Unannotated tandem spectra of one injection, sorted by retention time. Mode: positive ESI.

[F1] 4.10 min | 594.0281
89.060 151
102.068 95
133.085 159
146.093 46
155.100 79
164.070 46
177.111 151
188.105 40
199.125 90
210.119 30
211.123 59
216.102 58
217.104 33
221.137 83
283.140 43
299.142 33
299.176 71
300.176 34
343.165 999
344.167 326
345.168 63
466.236 54
467.241 84
468.246 35
590.326 31
591.318 785
592.245 36
592.319 389
592.378 34

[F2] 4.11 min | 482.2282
124.076 51
135.069 39
152.070 42
198.114 41
211.124 98
212.132 55
225.104 50
226.110 41
238.113 33
253.136 50
269.130 71
270.135 70
271.145 214
272.146 58
284.110 48
285.161 35
299.137 142
300.140 62
303.170 47
325.115 36
329.153 49
330.161 91
331.163 171
332.167 46
357.148 52
358.151 436
359.160 999
360.163 128
380.326 45
381.330 148
382.342 53
399.345 72
454.230 91
479.305 69
480.298 50
482.228 870

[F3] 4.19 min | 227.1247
113.020 45
121.027 37
131.973 45
132.029 50
133.049 46
170.060 43
171.131 50
175.028 60
179.056 135
180.063 525
182.079 56
186.955 45
193.087 66
205.013 33
207.054 412
208.005 46
208.060 999
209.073 68
225.066 263
227.124 505

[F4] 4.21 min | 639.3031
124.077 90
148.076 62
166.083 52
180.102 144
192.100 53
206.080 99
213.104 57
242.141 71
243.112 53
257.131 50
273.123 85
273.157 92
287.104 50
289.153 84
300.149 50
301.155 797
302.155 179
303.172 127
304.137 50
305.115 101
308.119 97
328.142 112
329.153 51
398.204 96
401.166 68
413.174 56
429.167 531
430.175 96
431.183 146
433.198 59
498.219 58
516.235 174
621.300 74
624.330 52
637.308 71
639.304 999

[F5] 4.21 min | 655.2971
124.076 95
133.087 103
138.092 79
177.112 82
180.101 86
193.130 63
253.134 49
257.126 135
275.142 59
285.122 54
287.135 58
289.148 98
301.151 59
308.108 57
317.149 212
318.151 77
319.127 75
343.126 154
381.149 61
427.155 223
428.156 54
429.155 74
444.172 52
445.161 716
446.166 221
447.173 159
448.181 72
496.227 52
514.216 117
532.230 198
637.285 60
638.318 52
639.251 51
639.313 56
653.294 136
655.297 999

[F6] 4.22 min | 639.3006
124.075 56
162.092 67
166.086 124
180.102 264
206.081 70
208.099 63
210.113 85
244.098 56
257.133 76
280.116 80
285.118 51
289.156 60
290.106 58
300.144 67
301.155 521
302.162 164
303.133 89
303.168 89
305.117 91
308.114 87
328.145 111
329.148 107
393.165 81
398.212 108
412.186 70
413.168 63
429.166 348
430.170 123
430.199 66
431.180 218
516.238 114
621.291 108
622.285 75
636.316 71
637.292 95
639.304 999

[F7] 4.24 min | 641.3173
124.073 116
148.078 76
162.089 102
166.086 80
180.102 680
206.083 120
208.096 169
262.108 72
273.123 62
274.127 75
280.118 109
282.133 77
290.103 99
293.149 57
301.155 157
302.157 68
303.170 525
304.175 73
305.114 116
308.112 266
393.164 96
398.205 279
399.212 82
429.166 125
430.200 69
431.178 76
498.227 99
516.231 296
517.234 125
523.293 64
605.303 57
621.283 57
622.284 74
623.299 70
639.303 676
641.317 999

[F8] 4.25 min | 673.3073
89.060 144
124.075 144
138.094 112
164.106 114
192.103 456
193.106 106
209.129 188
257.134 105
258.132 93
273.125 231
301.157 245
303.134 176
317.142 92
319.130 245
320.133 97
345.145 160
384.234 100
407.204 98
412.183 112
424.227 111
427.140 111
445.159 407
446.164 112
463.171 603
464.179 155
517.244 133
535.251 440
549.309 106
550.237 350
551.268 117
594.257 111
637.279 200
653.281 488
654.286 168
655.306 131
673.306 999

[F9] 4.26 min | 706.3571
89.059 34
213.113 37
295.142 35
326.170 43
340.177 37
343.163 107
344.168 46
384.177 31
385.176 43
398.194 47
399.192 35
452.189 36
458.209 999
459.213 373
460.214 63
582.280 62
583.298 36
585.294 33
591.307 43
704.326 33
704.391 64
706.359 602

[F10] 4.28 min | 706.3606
164.073 47
291.112 37
293.129 32
295.152 40
326.157 44
327.162 45
340.184 42
343.163 71
386.179 34
398.182 37
399.196 55
458.208 999
459.215 359
460.217 35
582.283 79
584.306 59
591.319 82
592.317 50
703.306 31
704.367 51
706.361 867

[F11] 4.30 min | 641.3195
124.076 144
162.091 169
180.102 999
181.104 205
206.083 292
208.096 113
216.102 99
244.095 158
262.109 97
274.130 115
280.119 151
290.102 195
301.156 329
303.172 780
304.176 147
308.114 843
309.117 77
319.129 79
332.138 100
398.209 448
399.212 107
429.171 167
430.179 109
431.188 135
432.182 82
433.197 171
456.214 91
498.225 120
516.236 422
517.236 178
518.238 75
621.287 115
623.300 93
639.299 576
639.368 80
641.318 823

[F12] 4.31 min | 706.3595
293.129 66
295.140 37
297.154 44
326.162 53
340.181 46
341.181 42
343.163 75
344.167 40
398.187 63
399.193 31
458.209 999
459.211 356
460.215 50
467.279 33
511.269 32
582.289 41
583.296 56
584.299 44
591.320 57
704.360 39
706.361 883

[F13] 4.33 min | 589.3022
133.085 26
177.113 28
180.099 37
211.123 29
212.133 23
237.133 17
253.132 18
297.127 22
299.137 81
300.143 35
301.150 32
331.172 21
332.179 35
333.181 137
334.185 22
343.165 233
344.170 53
346.192 293
347.194 63
348.207 124
392.193 56
393.205 44
405.204 53
406.214 118
407.216 58
421.234 110
422.239 29
447.211 43
464.218 401
465.226 414
466.229 264
467.242 41
468.239 17
571.313 21
587.283 30
589.305 999

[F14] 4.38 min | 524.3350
80.054 18
89.057 53
124.080 17
132.064 20
133.084 22
161.093 15
166.084 19
177.111 28
179.134 12
189.165 12
205.097 14
206.084 18
213.101 17
214.109 14
215.116 25
227.152 17
230.134 16
231.111 12
274.129 73
275.133 21
315.216 13
326.188 13
330.271 12
338.186 27
341.090 12
398.112 12
398.207 306
399.215 88
400.208 21
438.883 15
487.361 12
489.322 12
503.274 12
521.334 19
522.268 22
524.337 999

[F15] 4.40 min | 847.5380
135.118 41
147.116 38
185.135 32
229.157 34
229.194 34
243.210 31
263.204 33
339.265 46
357.280 999
358.283 366
359.291 59
373.276 42
375.291 118
376.294 63
455.241 32

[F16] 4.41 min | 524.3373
80.053 16
132.065 18
133.087 23
162.091 16
205.100 28
206.084 16
231.112 14
273.125 41
274.134 74
275.137 16
301.151 18
338.187 23
386.206 13
398.207 447
399.211 105
400.233 15
506.326 20
521.280 41
522.274 25
524.337 999

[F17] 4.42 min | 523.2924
132.063 31
205.097 77
215.116 34
273.123 38
274.131 218
275.138 59
398.207 999
399.208 218
400.212 36
478.333 31
523.293 469

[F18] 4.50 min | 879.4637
164.067 41
177.119 41
180.101 38
195.099 42
283.141 41
325.254 53
339.263 39
343.159 84
351.168 42
355.264 50
357.284 80
371.258 75
375.196 55
390.217 93
407.202 37
434.206 103
435.226 53
447.216 46
448.224 97
449.221 95
451.134 35
463.221 41
472.182 52
498.676 38
506.227 217
507.236 241
508.243 491
509.241 186
561.303 47
585.338 36
631.317 687
632.318 317
633.324 221
634.338 69
877.457 73
879.467 999

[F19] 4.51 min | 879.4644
89.059 58
133.087 62
243.147 39
271.141 32
276.165 42
343.162 77
357.276 131
358.280 33
375.195 43
388.206 34
389.202 34
390.215 71
390.270 40
391.221 34
407.283 54
434.207 114
448.234 88
464.216 40
465.229 41
469.293 48
472.315 37
501.286 59
506.229 161
507.235 155
508.243 258
509.249 78
614.275 35
631.312 567
632.317 184
633.325 245
634.333 134
752.383 33
757.401 39
876.269 33
877.436 34
879.467 999

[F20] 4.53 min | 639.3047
89.060 112
124.078 67
133.085 130
155.100 52
166.092 44
177.111 63
209.130 45
221.134 61
241.131 44
257.131 58
257.165 43
273.157 55
284.146 51
289.156 48
301.155 679
302.154 129
303.136 45
328.138 68
329.148 162
330.153 46
353.153 53
355.162 60
371.160 68
385.173 42
395.168 41
401.164 53
413.176 100
414.170 44
429.166 288
430.169 110
431.183 286
432.176 53
516.229 120
517.233 57
637.295 107
639.302 999

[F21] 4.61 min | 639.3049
87.043 34
89.059 108
124.082 112
131.071 32
133.085 176
146.092 44
177.113 99
199.126 65
221.136 43
242.138 45
257.125 33
259.141 30
273.161 73
301.154 999
302.158 180
303.147 35
328.142 77
329.146 36
371.163 31
401.170 80
413.169 84
429.168 156
430.172 60
431.181 211
432.179 31
516.236 172
517.237 42
637.281 66
639.302 606

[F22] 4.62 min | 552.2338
80.054 131
89.059 200
97.102 73
102.066 211
124.080 214
131.068 81
133.087 233
146.092 204
155.101 107
177.113 311
190.120 149
199.119 112
221.137 100
327.208 71
335.190 92
395.227 199
413.239 430
414.195 99
414.242 78
428.202 74
430.216 71
431.247 119
493.193 202
494.195 168
511.210 181
512.209 78
527.815 92
529.217 999
530.201 88
531.217 140
534.234 100
535.230 138
547.232 114
549.369 162
549.422 80
550.381 104

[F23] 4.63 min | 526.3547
89.061 55
102.065 35
107.087 28
122.106 23
123.116 22
132.063 24
133.084 49
134.086 24
139.046 23
143.109 24
144.075 27
145.127 24
147.102 25
148.115 22
149.138 22
168.108 22
171.115 21
177.111 45
179.070 22
199.125 35
215.180 24
221.137 24
224.989 26
283.184 23
295.691 30
309.205 29
319.264 22
342.160 24
385.125 23
397.239 26
398.198 24
419.736 34
508.346 72
509.343 24
524.339 53
526.351 999

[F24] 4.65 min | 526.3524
80.053 34
87.043 19
102.064 30
124.081 51
133.087 59
136.082 22
137.132 19
147.121 28
152.116 19
169.125 24
177.114 31
183.116 20
185.134 25
190.121 35
205.177 20
214.119 30
214.173 23
232.132 24
267.070 23
305.150 31
311.188 21
322.717 20
343.226 27
360.186 20
378.249 20
401.151 47
411.195 46
440.353 21
455.301 23
470.320 25
477.260 30
508.338 63
524.217 32
524.275 22
524.342 42
526.354 999

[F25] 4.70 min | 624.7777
245.936 33
343.165 217
344.170 57
466.233 33
528.147 45
540.006 74
591.316 101
592.323 38
622.029 999
623.032 180

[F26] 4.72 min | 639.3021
89.059 36
133.085 51
166.086 31
212.143 35
242.138 41
259.147 40
271.147 30
273.160 80
289.154 33
301.156 999
302.158 166
303.164 42
371.159 39
412.058 129
413.176 71
424.030 31
428.180 54
431.182 415
432.184 106
486.018 61
487.029 31
621.298 32
637.295 80
639.302 488

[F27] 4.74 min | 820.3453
333.085 57
392.051 112
412.058 999
413.061 161
414.057 36

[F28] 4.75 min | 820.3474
333.084 55
392.051 107
412.057 999
413.060 170
414.056 40

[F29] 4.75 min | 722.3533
89.059 32
150.093 33
249.101 38
283.142 43
309.122 45
314.163 37
340.142 43
341.152 251
342.160 60
343.171 49
344.172 45
353.162 42
366.160 32
368.177 34
400.167 263
401.168 64
412.054 35
412.164 73
413.168 50
414.184 51
428.198 45
454.174 78
472.135 44
472.190 811
473.189 449
474.195 223
475.204 78
476.217 128
592.320 40
597.272 999
598.272 353
599.279 165
600.288 296
601.295 122
602.305 76
722.355 633

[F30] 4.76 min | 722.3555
309.125 45
340.141 46
341.153 177
342.155 49
400.164 310
401.169 103
413.172 59
414.180 52
454.174 49
472.186 808
473.193 420
474.200 137
475.202 46
476.218 39
597.270 999
598.274 394
599.284 184
600.291 149
601.298 59
602.302 30
722.356 741

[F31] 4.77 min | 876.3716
169.101 280
199.145 74
209.136 78
225.161 121
251.177 100
258.193 85
279.202 88
283.201 80
285.187 91
303.197 91
329.209 224
355.229 95
355.266 106
365.282 81
369.238 69
383.288 71
384.291 93
392.055 122
393.276 97
411.290 999
412.053 627
412.291 381
413.068 189
413.305 112
429.303 557
430.303 191
431.294 66
445.294 75
447.309 714
448.191 67
448.320 187
465.323 126
467.210 70
591.325 69
629.292 151
873.606 67

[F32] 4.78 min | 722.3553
309.121 31
341.152 134
342.155 61
354.162 29
400.166 233
401.171 76
413.173 32
414.180 69
454.177 35
472.188 623
473.192 246
474.199 121
475.207 34
597.271 946
598.274 379
599.283 228
600.292 129
601.301 36
722.354 999

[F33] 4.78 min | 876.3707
159.119 129
251.181 338
329.203 123
344.176 118
346.152 120
355.269 106
362.717 109
365.277 223
373.278 176
383.291 129
392.041 188
410.265 432
411.292 655
412.058 999
412.261 115
412.294 197
413.277 115
418.211 112
429.307 658
430.307 223
447.311 711
448.321 264
467.300 129
469.157 267
503.147 109
511.274 109
512.277 138
513.287 217
531.192 109
587.292 135
624.293 141
629.273 147
630.305 215
753.365 153
874.227 167
874.456 138

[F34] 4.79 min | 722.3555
263.121 26
283.145 27
340.146 28
341.152 116
342.153 27
400.167 183
401.173 80
413.175 25
414.180 48
454.177 32
472.188 537
473.191 282
474.198 140
475.204 29
476.215 26
597.271 794
598.272 334
599.283 311
600.288 162
601.291 37
722.355 999

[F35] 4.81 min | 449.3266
109.098 44
119.080 32
145.101 39
159.116 73
171.117 39
187.147 65
197.131 62
213.161 119
225.162 46
231.179 37
251.178 31
252.187 50
253.191 41
287.200 33
383.294 31
395.293 279
396.297 59
411.291 33
413.307 999
414.309 272
415.315 60
447.306 43

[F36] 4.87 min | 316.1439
111.043 35
120.082 38
121.087 35
124.076 222
126.081 41
134.095 82
166.084 53
166.972 38
170.055 34
172.113 41
180.100 999
181.107 68
182.055 37
182.109 38
196.070 39
198.024 34
204.035 76
214.066 41
214.162 33
221.203 34
222.044 188
224.058 70
240.053 245
240.088 33
241.057 34
242.099 49
242.199 48
245.084 42
257.097 42
258.068 57
273.146 35
303.169 369
304.174 118
305.176 48
306.916 44
314.161 34

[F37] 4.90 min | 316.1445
89.058 42
120.081 38
124.079 126
136.005 44
138.078 32
146.024 34
148.123 31
149.132 35
157.106 50
158.118 101
174.095 38
179.139 48
180.102 999
181.104 35
194.046 31
196.063 45
204.028 81
205.996 32
222.023 38
222.050 86
224.064 47
227.117 38
240.050 220
241.053 32
258.062 38
275.102 40
279.190 34
281.245 56
284.236 34
286.128 48
296.912 51
297.254 37
303.171 193
304.176 88
305.167 47
314.199 40

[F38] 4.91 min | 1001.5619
202.084 341
313.151 428
314.155 51
315.166 45
325.152 170
490.225 44
615.210 41
615.317 999
616.321 374
617.329 337
618.335 126

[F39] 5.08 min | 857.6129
175.146 48
213.164 47
215.183 78
237.167 47
259.172 42
261.186 41
286.190 43
309.259 79
310.257 52
327.267 222
328.270 79
337.251 132
355.261 283
356.264 53
373.272 438
374.280 96
375.276 45
389.270 141
391.284 999
392.288 266
393.283 85
411.284 100
413.267 350
413.305 282
414.268 70
414.304 87
429.299 317
430.300 126
431.317 285
432.316 41
447.306 61
464.339 170
465.339 96
469.294 726
470.293 102
471.309 54

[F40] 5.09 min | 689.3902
164.069 55
236.126 52
251.151 61
265.130 54
305.131 51
311.180 97
323.141 90
324.148 75
337.153 81
339.167 130
354.159 55
355.169 165
355.260 54
356.173 187
357.179 79
367.203 84
368.205 47
369.211 56
379.199 56
381.225 65
382.142 45
383.151 60
395.233 48
439.224 479
440.229 191
441.237 129
442.251 47
464.262 53
480.249 112
482.272 86
564.306 779
565.309 323
566.313 209
605.338 50
687.394 65
689.393 999

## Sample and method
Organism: Homo sapiens
Instrument: maXis impact HD
Study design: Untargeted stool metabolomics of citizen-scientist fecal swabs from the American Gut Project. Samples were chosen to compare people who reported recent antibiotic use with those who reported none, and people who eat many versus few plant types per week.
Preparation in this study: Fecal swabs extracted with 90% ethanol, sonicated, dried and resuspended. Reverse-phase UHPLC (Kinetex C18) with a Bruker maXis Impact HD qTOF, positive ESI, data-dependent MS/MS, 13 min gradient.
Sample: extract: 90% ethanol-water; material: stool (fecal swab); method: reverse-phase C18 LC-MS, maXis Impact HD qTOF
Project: American Gut Phase 1 - Metabolomics
Tags: human, stool, fecal, metabolome
Accession: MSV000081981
